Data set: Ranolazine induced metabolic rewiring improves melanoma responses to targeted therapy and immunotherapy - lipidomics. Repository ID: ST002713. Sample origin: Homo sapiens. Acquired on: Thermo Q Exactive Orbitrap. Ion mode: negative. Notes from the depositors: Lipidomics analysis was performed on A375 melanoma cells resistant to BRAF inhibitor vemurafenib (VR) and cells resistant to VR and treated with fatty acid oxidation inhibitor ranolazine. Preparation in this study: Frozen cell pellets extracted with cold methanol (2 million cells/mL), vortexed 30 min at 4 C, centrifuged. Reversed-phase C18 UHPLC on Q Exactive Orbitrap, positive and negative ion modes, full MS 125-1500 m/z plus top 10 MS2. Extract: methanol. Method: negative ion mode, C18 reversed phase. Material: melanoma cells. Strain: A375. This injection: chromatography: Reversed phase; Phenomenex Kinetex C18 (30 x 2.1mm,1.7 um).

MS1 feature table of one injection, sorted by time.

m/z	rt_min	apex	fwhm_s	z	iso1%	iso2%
462.9380	0.27	3.8e5	6	-	-	-
718.8362	0.27	3.7e5	5	-	-	-
602.9193	0.27	3.7e5	6	-	-	-
494.8734	0.27	3.6e5	6	-	-	-
636.8335	0.27	3.5e5	5	-	-	-
750.8696	0.27	3.4e5	6	-	-	-
260.9285	0.27	3.0e5	7	-	-	-
888.9156	0.27	2.6e5	5	-	-	-
824.8832	0.27	2.3e5	5	-	-	-
912.9599	0.27	2.3e5	5	-	-	-
890.9126	0.27	2.3e5	5	-	-	-
472.8261	0.27	1.9e5	7	-	-	-
141.0158	0.29	5.6e7	9	1	4	1
387.0264	0.29	2.5e7	7	1	11	3
305.0233	0.29	2.3e7	7	1	9	2
469.0294	0.29	1.5e7	7	1	13	3
223.0197	0.29	1.2e7	8	1	6	-
551.0328	0.29	8.0e6	7	1	15	4
633.0360	0.29	4.0e6	6	1	19	-
715.0394	0.29	2.0e6	6	1	19	-
690.9945	0.29	1.9e6	6	-	-	-
666.9504	0.29	1.7e6	7	-	-	-
269.1033	0.29	1.6e6	6	1	14	-
403.0004	0.29	1.0e6	7	-	-	-
345.0158	0.29	1.0e6	7	-	-	-
608.9084	0.29	9.7e5	6	-	-	-
772.9976	0.29	9.3e5	6	-	-	-
485.0034	0.29	9.2e5	7	-	-	-
567.0065	0.29	9.1e5	6	-	-	-
542.9622	0.29	8.6e5	6	-	-	-
797.0426	0.29	8.6e5	6	-	-	-
690.9114	0.29	8.3e5	7	-	-	-
666.8672	0.29	8.0e5	6	-	-	-
624.9654	0.29	7.5e5	7	-	-	-
378.9559	0.29	7.1e5	6	-	-	-
600.9211	0.29	6.9e5	6	-	-	-
586.8606	0.29	6.6e5	6	-	-	-
830.9570	0.29	5.8e5	6	-	-	-
692.9948	0.29	5.8e5	6	-	-	-
682.9238	0.29	5.8e5	6	-	-	-
649.0095	0.29	5.4e5	6	-	-	-
668.8657	0.29	5.2e5	6	-	-	-
706.9688	0.29	4.3e5	6	-	-	-
808.8294	0.29	4.2e5	6	-	-	-
764.9276	0.29	4.2e5	6	-	-	-
520.9151	0.29	4.1e5	6	-	-	-
520.8959	0.29	4.0e5	6	-	-	-
496.8707	0.29	3.9e5	6	-	-	-
855.0013	0.29	3.9e5	6	-	-	-
731.0131	0.29	3.6e5	5	-	-	-
610.9057	0.29	3.6e5	7	-	-	-
832.9535	0.29	3.6e5	6	-	-	-
740.8829	0.29	3.5e5	6	-	-	-
866.8673	0.29	3.4e5	5	-	-	-
879.0449	0.29	3.1e5	5	-	-	-
830.8737	0.29	3.1e5	6	-	-	-
854.9174	0.29	3.0e5	6	-	-	-
380.9530	0.29	2.9e5	6	-	-	-
842.7405	0.29	2.8e5	5	-	-	-
728.9036	0.29	2.8e5	6	-	-	-
626.9643	0.29	2.7e5	5	-	-	-
296.9526	0.29	2.7e5	6	-	-	-
624.8820	0.29	2.6e5	6	-	-	-
706.8852	0.29	2.5e5	7	-	-	-
602.8980	0.29	2.4e5	5	-	-	-
788.9705	0.29	2.4e5	6	-	-	-
588.9427	0.29	2.3e5	6	-	-	-
600.8372	0.29	2.3e5	6	-	-	-
774.9132	0.29	1.9e5	5	-	-	-
632.9525	0.31	6.7e5	7	-	-	-
427.0189	0.31	6.7e5	7	-	-	-
373.0108	0.31	4.9e5	8	-	-	-
320.9713	0.31	4.8e5	8	-	-	-
320.9973	0.31	4.7e5	7	-	-	-
772.9146	0.31	4.7e5	6	-	-	-
714.9560	0.31	4.4e5	7	-	-	-
165.0272	0.31	4.3e5	8	-	-	-
291.0077	0.31	4.1e5	8	-	-	-
796.9596	0.31	3.8e5	6	-	-	-
402.9744	0.31	3.6e5	6	-	-	-
411.0377	0.31	3.5e5	6	-	-	-
509.0220	0.31	3.5e5	6	-	-	-
692.9097	0.31	3.4e5	6	-	-	-
484.9778	0.31	3.1e5	6	-	-	-
296.9268	0.31	2.9e5	5	-	-	-
528.9020	0.31	2.9e5	7	-	-	-
682.8409	0.31	2.7e5	4	-	-	-
127.0000	0.31	2.5e5	8	-	-	-
574.9941	0.31	2.2e5	5	-	-	-
446.8985	0.31	1.8e5	5	-	-	-
455.0141	0.33	4.7e5	7	-	-	-
156.9899	0.33	3.3e5	10	-	-	-
247.0311	0.33	2.5e5	5	-	-	-
493.0408	0.33	2.5e5	5	-	-	-
430.9694	0.33	2.0e5	5	-	-	-
298.9237	0.33	2.0e5	5	-	-	-
189.0386	0.38	2.3e5	3	-	-	-
168.0018	0.39	1.9e5	6	-	-	-
178.9719	0.50	6.5e5	3	-	-	-
134.8935	0.50	6.4e5	2	-	-	-
